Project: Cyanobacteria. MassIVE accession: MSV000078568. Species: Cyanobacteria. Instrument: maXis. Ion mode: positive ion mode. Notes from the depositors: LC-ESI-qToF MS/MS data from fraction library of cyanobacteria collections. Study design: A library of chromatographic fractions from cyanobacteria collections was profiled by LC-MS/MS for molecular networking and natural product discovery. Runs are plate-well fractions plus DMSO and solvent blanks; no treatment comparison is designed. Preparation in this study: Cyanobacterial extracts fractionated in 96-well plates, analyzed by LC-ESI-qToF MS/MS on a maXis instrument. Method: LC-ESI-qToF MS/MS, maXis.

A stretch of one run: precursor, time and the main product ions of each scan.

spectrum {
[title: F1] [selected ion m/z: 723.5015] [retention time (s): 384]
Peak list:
mass=135.0787;height=712
mass=213.0784;height=818
mass=219.0581;height=666
mass=239.0482;height=697
mass=241.0959;height=697
mass=292.2288;height=727
mass=320.2270;height=712
mass=368.1055;height=742
mass=679.4263;height=999
mass=680.2791;height=757
mass=686.4496;height=757
mass=706.0376;height=712
mass=711.8934;height=681
mass=721.4844;height=772
}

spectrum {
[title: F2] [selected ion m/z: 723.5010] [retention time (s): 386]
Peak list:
mass=133.0901;height=448
mass=177.1109;height=422
mass=205.1226;height=698
mass=244.9212;height=439
mass=250.0750;height=500
mass=284.2141;height=439
mass=431.2018;height=853
mass=493.2111;height=500
mass=508.1266;height=439
mass=509.0288;height=422
mass=538.1359;height=482
mass=565.9764;height=431
mass=679.4283;height=844
mass=721.4747;height=999
}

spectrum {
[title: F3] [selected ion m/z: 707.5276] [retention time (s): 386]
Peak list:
mass=703.5383;height=999
mass=704.5412;height=400
mass=705.4704;height=499
}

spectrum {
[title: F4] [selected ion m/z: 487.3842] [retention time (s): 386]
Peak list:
mass=205.1225;height=41
mass=382.1476;height=46
mass=485.3431;height=999
}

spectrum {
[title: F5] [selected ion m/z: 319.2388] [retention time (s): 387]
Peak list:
mass=133.0875;height=771
mass=139.0449;height=685
mass=145.0119;height=685
mass=162.9670;height=957
mass=173.1314;height=700
mass=189.0431;height=999
mass=193.1025;height=728
mass=195.1407;height=871
mass=203.1477;height=700
mass=228.9773;height=714
mass=277.0898;height=785
mass=310.0694;height=700
mass=317.2031;height=871
mass=317.2377;height=785
}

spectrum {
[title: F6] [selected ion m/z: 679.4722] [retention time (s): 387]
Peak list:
mass=313.2668;height=555
mass=362.2257;height=999
mass=364.1108;height=615
mass=379.1408;height=837
mass=424.1986;height=535
mass=491.7025;height=575
mass=533.2155;height=525
mass=567.2267;height=545
mass=597.4785;height=575
mass=635.2444;height=555
mass=635.4055;height=555
mass=675.4440;height=626
mass=677.4547;height=939
mass=677.8830;height=535
}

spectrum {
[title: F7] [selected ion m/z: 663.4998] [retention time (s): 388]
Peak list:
mass=661.4489;height=999
}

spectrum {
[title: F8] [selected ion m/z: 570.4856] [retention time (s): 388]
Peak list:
mass=133.0855;height=278
mass=177.1077;height=106
mass=183.2124;height=49
mass=221.1394;height=123
mass=222.1448;height=56
mass=271.2562;height=73
mass=296.6995;height=60
mass=315.2856;height=50
mass=318.2053;height=75
mass=328.2007;height=53
mass=371.2260;height=274
mass=553.4293;height=999
mass=554.4310;height=259
mass=555.4390;height=66
}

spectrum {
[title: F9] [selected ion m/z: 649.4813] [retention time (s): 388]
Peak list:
mass=134.0260;height=558
mass=192.0337;height=568
mass=221.1281;height=652
mass=224.1065;height=547
mass=309.0820;height=536
mass=318.2074;height=694
mass=319.2184;height=684
mass=333.2171;height=705
mass=364.1944;height=589
mass=421.6897;height=568
mass=468.1855;height=578
mass=485.7145;height=536
mass=646.4973;height=642
mass=647.4849;height=999
}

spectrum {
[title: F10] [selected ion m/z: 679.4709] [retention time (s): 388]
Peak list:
mass=233.0698;height=300
mass=248.9183;height=335
mass=340.2291;height=317
mass=345.1625;height=300
mass=357.0550;height=317
mass=401.1353;height=323
mass=431.2083;height=300
mass=500.3174;height=317
mass=554.2498;height=382
mass=557.4016;height=400
mass=582.6176;height=347
mass=676.2208;height=464
mass=677.3569;height=640
mass=677.4471;height=999
}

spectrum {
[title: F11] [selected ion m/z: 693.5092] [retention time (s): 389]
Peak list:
mass=156.0673;height=127
mass=267.1322;height=782
mass=268.1384;height=215
mass=283.2689;height=155
mass=356.1454;height=129
mass=357.1645;height=999
mass=358.1626;height=222
mass=470.4491;height=127
mass=535.8625;height=129
mass=619.4374;height=132
mass=672.2983;height=132
mass=680.3157;height=163
mass=689.5403;height=124
mass=691.4473;height=129
}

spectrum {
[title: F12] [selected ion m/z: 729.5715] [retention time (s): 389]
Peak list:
mass=133.0835;height=486
mass=177.1130;height=559
mass=183.2090;height=216
mass=184.2173;height=156
mass=221.1394;height=157
mass=265.1632;height=206
mass=271.2657;height=165
mass=315.2875;height=284
mass=432.2027;height=191
mass=547.3282;height=206
mass=663.4645;height=999
mass=664.4669;height=535
mass=685.5020;height=202
mass=727.4549;height=206
}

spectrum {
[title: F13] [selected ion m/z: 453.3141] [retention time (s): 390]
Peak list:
mass=133.0806;height=625
mass=255.1093;height=421
mass=267.0961;height=421
mass=320.6796;height=414
mass=351.7041;height=517
mass=379.1394;height=401
mass=395.7125;height=394
mass=396.2666;height=999
mass=420.2522;height=401
mass=436.1737;height=448
mass=450.2857;height=863
mass=450.7797;height=442
mass=451.1424;height=442
mass=451.2897;height=945
}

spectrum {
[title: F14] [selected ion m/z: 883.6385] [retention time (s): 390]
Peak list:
mass=130.0672;height=580
mass=267.1319;height=604
mass=288.1232;height=629
mass=363.1392;height=592
mass=387.2069;height=568
mass=460.1541;height=641
mass=531.3900;height=999
mass=547.3548;height=826
mass=573.6924;height=617
mass=619.2590;height=592
mass=751.5030;height=654
mass=813.3760;height=592
mass=818.0201;height=654
mass=881.5253;height=666
}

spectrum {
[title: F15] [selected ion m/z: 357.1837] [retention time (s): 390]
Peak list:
mass=110.9724;height=32
mass=113.0187;height=35
mass=119.0805;height=30
mass=147.0794;height=35
mass=155.0396;height=34
mass=255.1076;height=36
mass=267.1347;height=999
mass=268.1363;height=130
mass=285.1433;height=73
mass=290.1266;height=34
mass=301.1107;height=36
mass=335.1870;height=39
mass=355.2361;height=45
mass=355.2826;height=63
}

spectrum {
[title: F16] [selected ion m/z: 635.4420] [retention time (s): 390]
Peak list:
mass=149.0615;height=321
mass=170.0835;height=321
mass=214.9302;height=438
mass=217.1529;height=342
mass=277.0660;height=335
mass=287.1510;height=335
mass=340.7225;height=363
mass=402.1403;height=321
mass=458.7463;height=349
mass=547.3027;height=397
mass=549.2321;height=349
mass=591.3767;height=773
mass=633.3256;height=999
mass=633.4116;height=821
}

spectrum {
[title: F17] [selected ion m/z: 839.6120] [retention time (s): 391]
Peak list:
mass=231.0902;height=255
mass=294.1167;height=260
mass=362.2370;height=269
mass=428.7814;height=289
mass=448.3743;height=294
mass=487.3625;height=269
mass=546.1763;height=264
mass=707.4789;height=367
mass=708.4882;height=255
mass=790.2500;height=264
mass=818.5751;height=289
mass=835.6097;height=999
mass=836.6336;height=358
mass=837.6182;height=294
}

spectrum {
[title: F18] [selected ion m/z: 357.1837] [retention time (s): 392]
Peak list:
mass=173.0737;height=77
mass=245.1524;height=71
mass=267.1340;height=999
mass=267.1904;height=74
mass=268.1365;height=182
mass=272.0926;height=79
mass=290.1096;height=80
mass=298.9112;height=71
mass=299.2141;height=82
mass=349.1971;height=76
mass=354.0787;height=83
mass=354.7344;height=74
mass=354.7607;height=91
mass=355.2769;height=125
}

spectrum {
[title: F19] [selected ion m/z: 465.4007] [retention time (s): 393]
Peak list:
mass=133.0857;height=397
mass=177.1131;height=242
mass=183.2086;height=79
mass=195.1232;height=82
mass=221.1378;height=77
mass=232.1381;height=112
mass=239.1461;height=94
mass=240.1509;height=88
mass=283.1732;height=999
mass=284.1744;height=81
mass=315.2797;height=92
mass=431.2738;height=205
mass=431.7831;height=114
mass=463.3015;height=353
}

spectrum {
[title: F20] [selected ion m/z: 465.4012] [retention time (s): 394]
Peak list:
mass=113.1303;height=144
mass=133.0843;height=999
mass=139.0867;height=144
mass=177.1104;height=624
mass=183.2085;height=198
mass=195.1241;height=216
mass=283.1759;height=933
mass=284.1810;height=206
mass=315.2849;height=223
mass=421.3451;height=233
mass=431.2777;height=353
mass=432.2816;height=176
mass=439.2650;height=223
mass=463.3013;height=580
}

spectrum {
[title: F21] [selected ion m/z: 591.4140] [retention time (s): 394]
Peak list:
mass=53.9061;height=464
mass=145.0190;height=464
mass=189.0460;height=428
mass=294.6835;height=437
mass=308.2042;height=455
mass=318.2110;height=526
mass=371.2433;height=634
mass=385.2472;height=473
mass=434.3383;height=437
mass=503.3115;height=642
mass=547.3477;height=999
mass=548.3605;height=705
mass=587.8171;height=446
mass=589.3849;height=794
}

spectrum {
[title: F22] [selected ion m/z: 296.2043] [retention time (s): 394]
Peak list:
mass=137.1313;height=293
mass=139.0561;height=293
mass=145.0155;height=392
mass=153.1274;height=282
mass=161.0628;height=418
mass=183.0759;height=748
mass=189.0380;height=476
mass=205.0921;height=999
mass=233.0708;height=622
mass=257.1461;height=298
mass=274.1813;height=758
mass=277.0988;height=429
mass=279.2305;height=340
mass=294.2077;height=345
}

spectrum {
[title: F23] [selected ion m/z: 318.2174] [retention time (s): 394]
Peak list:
mass=117.9797;height=426
mass=120.9819;height=426
mass=160.9912;height=410
mass=182.0611;height=483
mass=183.0788;height=549
mass=189.0462;height=811
mass=205.0928;height=426
mass=233.0713;height=999
mass=240.9753;height=434
mass=258.0469;height=450
mass=259.1151;height=467
mass=274.1832;height=737
mass=276.9500;height=459
mass=296.1913;height=745
}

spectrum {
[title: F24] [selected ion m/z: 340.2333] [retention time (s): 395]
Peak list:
mass=105.0692;height=485
mass=145.0264;height=523
mass=161.0640;height=476
mass=189.0391;height=476
mass=190.0447;height=885
mass=205.0869;height=999
mass=233.0612;height=599
mass=233.0945;height=543
mass=234.0819;height=857
mass=265.0994;height=476
mass=286.6823;height=514
mass=315.0765;height=543
mass=318.2072;height=543
mass=336.0531;height=523
}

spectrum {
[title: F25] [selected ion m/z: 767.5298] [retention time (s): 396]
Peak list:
mass=113.1299;height=619
mass=177.1124;height=583
mass=233.0765;height=291
mass=273.0820;height=321
mass=405.9091;height=291
mass=406.2704;height=333
mass=431.5311;height=297
mass=441.2602;height=339
mass=503.3320;height=297
mass=675.8590;height=315
mass=693.2250;height=309
mass=723.4542;height=321
mass=763.5235;height=446
mass=765.5322;height=999
}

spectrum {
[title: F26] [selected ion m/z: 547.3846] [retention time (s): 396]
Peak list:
mass=161.1278;height=340
mass=199.0892;height=347
mass=211.1366;height=402
mass=219.0996;height=354
mass=253.0679;height=340
mass=273.2533;height=430
mass=296.1868;height=659
mass=363.1654;height=534
mass=364.1643;height=396
mass=371.2275;height=645
mass=509.2002;height=375
mass=529.3760;height=409
mass=530.6190;height=361
mass=545.3741;height=999
}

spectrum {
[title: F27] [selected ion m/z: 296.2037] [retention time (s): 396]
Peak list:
mass=137.0242;height=271
mass=152.0581;height=326
mass=161.0635;height=557
mass=163.0332;height=276
mass=183.0789;height=999
mass=205.0871;height=519
mass=219.0937;height=293
mass=233.0672;height=651
mass=251.0779;height=320
mass=253.2516;height=304
mass=261.2189;height=259
mass=277.0956;height=425
mass=279.2336;height=298
mass=284.8289;height=304
}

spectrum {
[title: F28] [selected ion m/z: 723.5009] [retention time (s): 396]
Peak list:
mass=340.7178;height=216
mass=353.2482;height=320
mass=390.1344;height=237
mass=547.3568;height=241
mass=549.3211;height=216
mass=594.1852;height=291
mass=679.4243;height=279
mass=689.7760;height=233
mass=711.7561;height=229
mass=713.2543;height=233
mass=719.5135;height=308
mass=721.2068;height=258
mass=721.5172;height=999
mass=721.5757;height=304
}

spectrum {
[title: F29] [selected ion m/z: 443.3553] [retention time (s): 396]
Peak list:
mass=166.0817;height=235
mass=189.0423;height=355
mass=210.1199;height=327
mass=222.9997;height=274
mass=277.1026;height=279
mass=296.1993;height=312
mass=307.1747;height=307
mass=322.3965;height=240
mass=409.2636;height=999
mass=409.7605;height=384
mass=417.2424;height=423
mass=417.7515;height=418
mass=441.2581;height=346
mass=441.3205;height=250
}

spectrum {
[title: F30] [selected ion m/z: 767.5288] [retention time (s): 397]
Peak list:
mass=133.0886;height=481
mass=149.0956;height=463
mass=177.1111;height=500
mass=237.1137;height=472
mass=242.1138;height=472
mass=287.1512;height=518
mass=340.2182;height=463
mass=476.0562;height=481
mass=483.9792;height=509
mass=582.3055;height=500
mass=722.3509;height=536
mass=723.4513;height=999
mass=724.4508;height=620
mass=765.5327;height=962
}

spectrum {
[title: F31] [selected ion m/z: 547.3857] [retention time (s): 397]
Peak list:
mass=191.0697;height=256
mass=215.1609;height=241
mass=253.1438;height=232
mass=257.8777;height=241
mass=296.1933;height=323
mass=318.7083;height=261
mass=358.6665;height=265
mass=363.1638;height=251
mass=391.0153;height=237
mass=485.1227;height=241
mass=503.3144;height=623
mass=518.1132;height=265
mass=544.2528;height=246
mass=545.3612;height=999
}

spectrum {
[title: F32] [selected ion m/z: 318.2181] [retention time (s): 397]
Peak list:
mass=124.9345;height=393
mass=143.0914;height=342
mass=161.0697;height=348
mass=189.0412;height=419
mass=207.9473;height=380
mass=219.0583;height=380
mass=227.1002;height=574
mass=233.0665;height=973
mass=234.0680;height=335
mass=251.0897;height=400
mass=277.0964;height=999
mass=294.1476;height=406
mass=296.1844;height=541
mass=298.2065;height=355
}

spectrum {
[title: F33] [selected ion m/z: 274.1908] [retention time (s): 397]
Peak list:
mass=100.9927;height=500
mass=130.0423;height=569
mass=145.0168;height=949
mass=160.0533;height=529
mass=161.0624;height=999
mass=183.0814;height=859
mass=187.0239;height=489
mass=189.0448;height=509
mass=190.0559;height=500
mass=233.0686;height=919
mass=235.0587;height=489
mass=251.0757;height=519
mass=272.2668;height=479
mass=272.2970;height=729
}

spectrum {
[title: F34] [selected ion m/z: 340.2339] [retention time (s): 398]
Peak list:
mass=182.0639;height=247
mass=183.0858;height=284
mass=205.0871;height=238
mass=227.1050;height=412
mass=233.0672;height=912
mass=234.0741;height=238
mass=249.1159;height=999
mass=252.1031;height=234
mass=259.1033;height=234
mass=274.1901;height=256
mass=277.0921;height=353
mass=299.1765;height=234
mass=318.2023;height=238
mass=326.7313;height=279
}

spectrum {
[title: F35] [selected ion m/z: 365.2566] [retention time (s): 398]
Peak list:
mass=111.0732;height=115
mass=133.0859;height=198
mass=177.1097;height=297
mass=199.1244;height=162
mass=221.1380;height=144
mass=273.1166;height=139
mass=274.1684;height=146
mass=362.2321;height=663
mass=362.7328;height=999
mass=363.1549;height=130
mass=363.1841;height=143
mass=363.2344;height=317
mass=363.3104;height=146
mass=363.7346;height=157
}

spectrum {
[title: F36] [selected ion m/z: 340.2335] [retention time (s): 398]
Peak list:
mass=111.0418;height=513
mass=146.0902;height=495
mass=161.0622;height=872
mass=176.0771;height=522
mass=189.0424;height=630
mass=204.0824;height=558
mass=205.0859;height=801
mass=226.1164;height=495
mass=233.0658;height=999
mass=249.1165;height=747
mass=277.0928;height=702
mass=296.1971;height=612
mass=299.1079;height=504
mass=318.2042;height=549
}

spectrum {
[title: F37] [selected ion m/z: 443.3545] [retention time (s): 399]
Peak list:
mass=165.9458;height=349
mass=169.1040;height=301
mass=172.1170;height=295
mass=188.1066;height=999
mass=199.0892;height=295
mass=233.0806;height=301
mass=258.2744;height=355
mass=301.2251;height=313
mass=302.2207;height=319
mass=409.2573;height=482
mass=410.2710;height=313
mass=441.1077;height=319
mass=441.2723;height=445
mass=441.3201;height=349
}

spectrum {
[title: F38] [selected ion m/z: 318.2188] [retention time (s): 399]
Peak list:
mass=87.9690;height=527
mass=133.0739;height=527
mass=151.0438;height=595
mass=204.0852;height=539
mass=205.0920;height=550
mass=207.0501;height=539
mass=227.1039;height=999
mass=231.1209;height=651
mass=233.0693;height=516
mass=234.0702;height=539
mass=240.9881;height=943
mass=259.1151;height=550
mass=289.0229;height=539
mass=316.1660;height=527
}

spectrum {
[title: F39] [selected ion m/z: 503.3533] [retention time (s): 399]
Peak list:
mass=132.0862;height=486
mass=134.9771;height=476
mass=152.0735;height=532
mass=159.1407;height=598
mass=177.1695;height=551
mass=249.1290;height=495
mass=251.1877;height=495
mass=274.1756;height=869
mass=320.1313;height=495
mass=379.1594;height=672
mass=398.1834;height=757
mass=443.5290;height=514
mass=481.2294;height=523
mass=501.3458;height=999
}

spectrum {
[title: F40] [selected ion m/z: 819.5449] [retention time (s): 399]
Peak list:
mass=105.0694;height=96
mass=265.1614;height=134
mass=270.3157;height=99
mass=478.2848;height=108
mass=599.6608;height=85
mass=682.1918;height=82
mass=709.3425;height=87
mass=751.5223;height=999
mass=752.5211;height=266
mass=753.5192;height=130
mass=786.0469;height=87
mass=795.5375;height=100
mass=817.4691;height=84
mass=817.5985;height=181
}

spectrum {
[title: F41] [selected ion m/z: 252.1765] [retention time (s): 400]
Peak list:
mass=125.1283;height=288
mass=127.1108;height=328
mass=141.0467;height=416
mass=149.0082;height=375
mass=161.0637;height=999
mass=163.0257;height=308
mass=168.0471;height=382
mass=177.0371;height=375
mass=177.1086;height=362
mass=193.1305;height=302
mass=207.0558;height=536
mass=218.1198;height=335
mass=233.0702;height=456
mass=234.0724;height=322
}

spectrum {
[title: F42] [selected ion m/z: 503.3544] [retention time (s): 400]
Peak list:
mass=141.0396;height=305
mass=166.1279;height=331
mass=183.0779;height=299
mass=189.0477;height=331
mass=319.1330;height=630
mass=330.0461;height=369
mass=391.7481;height=299
mass=393.6530;height=388
mass=415.1884;height=299
mass=420.1857;height=496
mass=478.7659;height=350
mass=488.2889;height=305
mass=494.1292;height=331
mass=501.3386;height=999
}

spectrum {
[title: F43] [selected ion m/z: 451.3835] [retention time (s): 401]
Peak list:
mass=133.0864;height=626
mass=155.0944;height=506
mass=165.0778;height=394
mass=177.1084;height=999
mass=188.1020;height=457
mass=195.1299;height=366
mass=213.2215;height=352
mass=214.2250;height=408
mass=283.1774;height=823
mass=284.1821;height=471
mass=319.2169;height=457
mass=369.2976;height=598
mass=370.3012;height=436
mass=387.2565;height=450
}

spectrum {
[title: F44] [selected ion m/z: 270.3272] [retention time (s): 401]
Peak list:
mass=107.0821;height=725
mass=113.1275;height=686
mass=122.0788;height=744
mass=134.1041;height=882
mass=151.0727;height=764
mass=185.1325;height=999
mass=230.1590;height=822
}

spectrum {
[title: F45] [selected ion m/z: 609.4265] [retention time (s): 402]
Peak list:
mass=133.0842;height=204
mass=217.0359;height=171
mass=236.1030;height=184
mass=296.6990;height=204
mass=302.1265;height=184
mass=315.2863;height=184
mass=337.6673;height=178
mass=376.2255;height=191
mass=387.7470;height=198
mass=415.2462;height=459
mass=562.3312;height=188
mass=566.2269;height=255
mass=597.4562;height=999
mass=607.2378;height=235
}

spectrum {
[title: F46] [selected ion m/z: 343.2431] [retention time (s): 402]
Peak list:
mass=133.0845;height=142
mass=143.1459;height=89
mass=161.0655;height=84
mass=177.1119;height=129
mass=183.0747;height=87
mass=185.1244;height=103
mass=189.0416;height=134
mass=233.0665;height=111
mass=325.2789;height=86
mass=340.2168;height=463
mass=340.7188;height=999
mass=341.2179;height=476
mass=341.2622;height=164
mass=341.7165;height=186
}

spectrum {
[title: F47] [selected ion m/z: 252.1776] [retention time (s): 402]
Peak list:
mass=117.0346;height=576
mass=130.0420;height=623
mass=135.1132;height=552
mass=145.0156;height=999
mass=161.0658;height=729
mass=163.0219;height=494
mass=172.1113;height=541
mass=186.0435;height=494
mass=189.0438;height=670
mass=191.0500;height=529
mass=208.0703;height=552
mass=220.1373;height=682
mass=223.1151;height=752
mass=229.0161;height=494
}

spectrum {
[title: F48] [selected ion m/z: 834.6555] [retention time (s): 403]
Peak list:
mass=133.0861;height=999
mass=177.1147;height=725
mass=199.1110;height=494
mass=201.0874;height=484
mass=384.2509;height=494
mass=443.0580;height=515
mass=488.8853;height=536
mass=616.6897;height=642
mass=707.4965;height=620
mass=759.0110;height=610
mass=788.9595;height=547
mass=795.8618;height=589
mass=820.4050;height=568
mass=825.3778;height=620
}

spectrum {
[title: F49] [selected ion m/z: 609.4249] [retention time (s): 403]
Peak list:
mass=117.0905;height=195
mass=133.0841;height=340
mass=183.2092;height=202
mass=215.0844;height=195
mass=318.2137;height=217
mass=340.7104;height=206
mass=365.2463;height=273
mass=415.2516;height=475
mass=503.6894;height=322
mass=553.4211;height=243
mass=597.4518;height=999
mass=597.5500;height=228
mass=600.7101;height=224
mass=607.1484;height=191
}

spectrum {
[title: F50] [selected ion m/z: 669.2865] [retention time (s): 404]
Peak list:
mass=509.2070;height=35
mass=523.1967;height=39
mass=551.2202;height=31
mass=568.2297;height=77
mass=569.2314;height=52
mass=597.4512;height=41
mass=664.4667;height=33
mass=665.4702;height=999
mass=666.4711;height=388
mass=667.4772;height=83
}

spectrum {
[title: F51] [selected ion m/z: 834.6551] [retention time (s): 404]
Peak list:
mass=133.0844;height=999
mass=288.2345;height=576
mass=353.1504;height=794
mass=401.9206;height=602
mass=428.0810;height=576
mass=428.2663;height=678
mass=447.0981;height=576
mass=661.2484;height=653
mass=717.9598;height=602
mass=751.5148;height=794
mass=784.8852;height=615
mass=785.2477;height=602
mass=796.2170;height=666
mass=831.4905;height=871
}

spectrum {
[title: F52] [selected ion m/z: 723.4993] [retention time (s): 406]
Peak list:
mass=141.0866;height=96
mass=177.1109;height=94
mass=281.1490;height=92
mass=367.1247;height=102
mass=406.7712;height=98
mass=449.9983;height=92
mass=469.1805;height=100
mass=508.1223;height=100
mass=547.3444;height=134
mass=635.4028;height=113
mass=643.2603;height=90
mass=679.4237;height=540
mass=720.5060;height=119
mass=721.5045;height=999
}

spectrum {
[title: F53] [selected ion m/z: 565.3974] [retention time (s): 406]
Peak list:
mass=133.0842;height=367
mass=175.1326;height=144
mass=177.1091;height=218
mass=221.1343;height=483
mass=230.0506;height=142
mass=315.2826;height=142
mass=353.2216;height=152
mass=371.2299;height=545
mass=372.2372;height=142
mass=425.2321;height=147
mass=465.3816;height=160
mass=509.4063;height=142
mass=553.4246;height=999
mass=563.3093;height=163
}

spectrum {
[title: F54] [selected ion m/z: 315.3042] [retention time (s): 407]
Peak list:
mass=100.9886;height=365
mass=107.0884;height=423
mass=115.0515;height=387
mass=140.0578;height=365
mass=145.0161;height=904
mass=183.0740;height=642
mass=189.0410;height=999
mass=197.1028;height=372
mass=207.0512;height=394
mass=216.0822;height=387
mass=233.0663;height=401
mass=252.1074;height=510
mass=271.9121;height=401
mass=277.0883;height=379
}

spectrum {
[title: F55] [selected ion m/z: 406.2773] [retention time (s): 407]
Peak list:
mass=124.0796;height=285
mass=133.0808;height=285
mass=139.0352;height=313
mass=155.0973;height=384
mass=196.0632;height=582
mass=218.0992;height=324
mass=263.0912;height=285
mass=315.1561;height=423
mass=340.2074;height=296
mass=368.1365;height=307
mass=371.2208;height=417
mass=385.6502;height=280
mass=404.0731;height=340
mass=404.1067;height=999
}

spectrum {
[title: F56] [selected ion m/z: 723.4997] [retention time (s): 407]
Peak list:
mass=208.0995;height=104
mass=303.0481;height=93
mass=313.2693;height=108
mass=367.1293;height=113
mass=465.2105;height=136
mass=619.4578;height=95
mass=679.4297;height=108
mass=680.4337;height=180
mass=720.2773;height=98
mass=721.1749;height=95
mass=721.2781;height=98
mass=721.5066;height=999
mass=721.5897;height=106
mass=721.9394;height=96
}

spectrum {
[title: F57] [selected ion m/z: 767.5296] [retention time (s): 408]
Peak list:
mass=185.0382;height=196
mass=264.0735;height=200
mass=265.1678;height=200
mass=312.9678;height=192
mass=323.2368;height=204
mass=352.0186;height=231
mass=386.1076;height=215
mass=386.1819;height=211
mass=401.1515;height=211
mass=408.7571;height=204
mass=546.0793;height=215
mass=629.0101;height=200
mass=723.4570;height=254
mass=765.5317;height=999
}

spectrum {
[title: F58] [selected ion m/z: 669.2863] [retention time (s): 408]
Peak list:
mass=340.1854;height=36
mass=415.2653;height=46
mass=532.4040;height=41
mass=533.2208;height=44
mass=564.2268;height=39
mass=568.2344;height=72
mass=569.2294;height=44
mass=578.2083;height=41
mass=597.4489;height=41
mass=598.4678;height=64
mass=664.4757;height=40
mass=665.4705;height=999
mass=666.4772;height=467
mass=667.4745;height=51
}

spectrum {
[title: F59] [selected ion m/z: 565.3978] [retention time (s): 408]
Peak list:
mass=117.0887;height=112
mass=133.0824;height=152
mass=177.1108;height=447
mass=205.1157;height=126
mass=221.1451;height=192
mass=274.1850;height=126
mass=371.2245;height=489
mass=424.1663;height=116
mass=434.8907;height=106
mass=472.1821;height=106
mass=518.2403;height=108
mass=540.6745;height=118
mass=553.4268;height=999
mass=562.3923;height=122
}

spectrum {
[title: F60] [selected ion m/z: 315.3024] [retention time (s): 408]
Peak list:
mass=145.0194;height=886
mass=145.1007;height=376
mass=189.0407;height=616
mass=224.0978;height=496
mass=230.0902;height=436
mass=233.0701;height=931
mass=252.1041;height=999
mass=253.1060;height=390
mass=274.1680;height=368
mass=274.1923;height=451
mass=277.0948;height=518
mass=283.2006;height=436
mass=286.1505;height=436
mass=313.2206;height=368
}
